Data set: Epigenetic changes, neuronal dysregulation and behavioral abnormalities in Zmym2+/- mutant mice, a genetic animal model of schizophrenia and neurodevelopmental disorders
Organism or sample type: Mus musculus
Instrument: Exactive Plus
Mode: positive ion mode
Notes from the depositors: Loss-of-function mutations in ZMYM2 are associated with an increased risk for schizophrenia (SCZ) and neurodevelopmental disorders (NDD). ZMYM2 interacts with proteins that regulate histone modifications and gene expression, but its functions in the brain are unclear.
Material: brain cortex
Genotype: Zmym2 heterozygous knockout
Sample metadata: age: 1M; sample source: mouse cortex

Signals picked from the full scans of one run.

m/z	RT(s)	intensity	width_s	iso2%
447.347	523	1.7e5	5	-
238.067	523	1.6e5	5	-
421.322	523	1.4e5	1	-
807.068	523	1.3e5	3	-
329.159	523	1.2e5	3	-
285.242	523	1.0e5	4	-
784.511	523	6.7e5	3	-
450.358	523	3.5e5	4	-
890.638	523	2.4e5	3	-
759.644	524	3.6e5	2	-
922.554	524	2.4e5	3	-
704.522	524	2.1e5	3	-
404.236	524	1.9e5	3	-
435.770	524	1.7e5	2	-
341.305	524	1.7e5	6	-
531.408	524	1.5e5	1	-
283.263	524	1.1e5	2	-
287.081	524	9.2e4	1	-
940.548	524	4.4e5	3	-
870.541	524	4.0e5	3	-
884.605	524	3.4e5	3	-
572.488	524	2.4e5	5	-
806.491	524	2.4e5	3	-
649.519	524	2.1e5	2	-
552.535	524	4.8e5	3	-
891.543	524	2.3e5	2	-
768.596	524	1.9e5	2	-
706.584	524	1.4e5	2	-
524.582	524	1.2e5	4	-
862.535	525	6.0e5	2	-
904.585	525	2.4e5	3	-
770.509	525	1.2e5	2	-
290.296	525	1.0e5	3	-
331.285	525	5.9e5	1	-
353.266	525	2.9e5	1	-
376.342	525	1.6e5	3	-
574.517	525	1.3e5	1	-
740.556	525	1.2e5	1	-
806.059	525	3.0e5	1	-
915.544	525	2.7e5	2	-
230.248	525	7.9e4	2	-
795.071	525	3.6e5	1	-
783.067	526	7.2e5	2	-
242.533	527	7.3e5	4	-
674.511	527	5.8e5	6	-
241.586	527	3.7e5	5	-
652.540	529	4.6e5	3	-
242.539	529	3.8e5	1	-
822.590	529	7.9e5	3	-
538.538	530	3.6e5	4	-
716.560	530	4.1e5	4	-
385.280	531	3.3e5	3	-
245.378	531	2.5e5	3	-
907.599	531	4.3e5	4	-
341.305	531	1.8e5	2	-
911.552	532	3.0e5	2	-
755.595	532	6.0e5	3	-
313.274	532	5.4e5	3	-
420.332	532	5.3e5	4	-
558.509	532	3.1e5	2	-
537.535	532	5.9e5	5	-
730.618	533	3.6e5	2	-
880.508	533	2.1e5	2	-
330.337	533	1.8e5	3	-
706.573	533	5.6e5	3	-
331.284	533	2.8e5	5	-
755.540	534	6.4e5	2	-
773.525	534	4.0e5	1	-
850.555	535	6.2e5	7	-
780.558	535	6.7e5	3	-
624.628	536	6.4e5	6	-
773.078	536	6.3e5	6	-
868.545	536	5.1e5	5	-
331.285	537	2.7e5	2	-
220.173	537	3.6e5	4	-
740.519	538	5.8e5	3	-
551.550	538	3.7e5	3	-
807.572	539	4.8e5	3	-
816.590	539	3.6e5	3	-
754.592	539	2.9e5	2	-
530.528	539	2.8e5	2	-
770.510	539	4.4e5	4	-
884.616	539	3.1e5	3	-
264.268	539	2.6e5	3	-
839.559	539	5.7e5	5	-
823.604	539	3.4e5	4	-
359.316	539	1.9e5	2	-
760.432	540	4.0e5	2	-
773.586	540	2.7e5	2	-
859.528	540	4.9e5	3	-
753.589	540	4.3e5	4	-
624.604	540	4.1e5	3	-
604.507	540	3.9e5	4	-
755.602	540	3.1e5	1	-
799.544	541	7.0e5	4	-
790.536	541	3.7e5	3	-
654.331	541	2.5e5	3	-
584.525	541	3.6e5	6	-
861.619	541	3.9e5	3	-
842.569	541	3.3e5	3	-
798.599	541	6.5e5	4	-
809.084	541	3.2e5	2	-
615.179	541	3.1e5	2	-
777.647	542	7.5e5	3	-
736.630	542	2.2e5	2	-
828.611	542	3.7e5	2	-
830.505	543	5.1e5	4	-
754.619	543	6.4e5	4	-
793.480	543	5.7e5	3	-
812.028	543	4.3e5	3	-
892.653	543	4.2e5	4	-
833.051	543	3.2e5	2	-
858.589	543	3.9e5	5	-
404.236	543	2.1e5	5	-
700.571	543	2.1e5	2	-
772.525	543	5.7e5	6	-
753.558	544	5.8e5	3	-
537.535	544	3.5e5	3	-
651.510	544	4.1e5	1	-
844.653	544	2.9e5	4	-
603.532	545	3.6e5	3	-
755.623	545	2.1e5	3	-
824.555	545	3.9e5	2	-
770.602	545	3.8e5	7	-
654.332	545	2.2e5	2	-
369.352	545	2.2e5	6	-
820.585	545	6.1e5	3	-
740.556	545	3.6e5	2	-
893.560	545	2.8e5	2	-
450.358	546	2.1e5	3	-
742.573	546	4.3e5	7	-
728.552	546	3.1e5	4	-
569.570	547	3.3e5	4	-
769.485	547	4.2e5	4	-
808.548	547	3.7e5	3	-
849.561	547	3.3e5	6	-
735.659	547	2.8e5	3	-
868.653	547	7.1e5	4	-
833.083	548	3.9e5	4	-
868.584	548	1.9e5	3	-
811.668	548	6.1e5	2	-
812.523	548	6.0e5	5	-
788.027	548	4.8e5	3	-
449.154	548	3.3e5	7	-
714.544	548	2.7e5	4	-
617.513	548	2.1e5	3	-
806.505	548	4.8e5	4	-
593.570	549	3.3e5	4	-
749.533	549	2.3e5	4	-
341.305	549	1.9e5	6	-
272.295	549	1.5e5	2	-
822.092	549	5.2e5	5	-
424.778	549	3.7e5	3	-
574.556	549	2.5e5	4	-
821.552	549	1.8e5	4	-
610.541	549	5.5e5	5	-
813.520	549	2.4e5	4	-
882.600	549	2.2e5	4	-
848.556	549	6.2e5	6	-
816.546	549	4.9e5	3	-
739.546	549	4.7e5	3	-
733.558	549	4.0e5	5	-
655.470	549	2.0e5	3	-
773.529	549	2.0e5	3	-
526.447	549	1.7e5	4	-
874.489	549	1.5e5	2	-
537.536	550	3.1e5	10	-
615.496	550	2.8e5	2	-
381.298	550	1.6e5	5	-
383.352	550	9.5e4	4	-
310.238	550	1.7e5	7	-
368.425	550	1.7e5	4	-
358.368	550	1.2e5	3	-
425.363	550	1.1e5	3	-
397.368	550	1.1e5	2	-
614.550	550	2.1e5	2	-
820.546	550	2.0e5	3	-
822.554	550	1.9e5	3	-
238.068	550	1.7e5	4	-
801.628	550	1.6e5	2	-
428.373	550	1.2e5	3	-
732.555	550	6.6e5	4	-
450.358	550	4.6e5	4	-
844.584	550	3.7e5	3	-
648.556	550	3.6e5	3	-
756.552	550	2.8e5	3	-
864.574	550	2.4e5	2	-
364.256	550	2.4e5	4	-
767.539	550	1.9e5	3	-
433.331	550	1.6e5	4	-
456.369	550	1.4e5	3	-
867.544	550	1.2e5	3	-
652.515	550	1.1e5	2	-
719.546	550	1.1e5	3	-
817.554	551	2.2e5	3	-
588.533	551	1.9e5	4	-
812.061	551	1.9e5	2	-
861.548	551	1.5e5	3	-
779.568	551	1.5e5	2	-
385.331	551	1.3e5	2	-
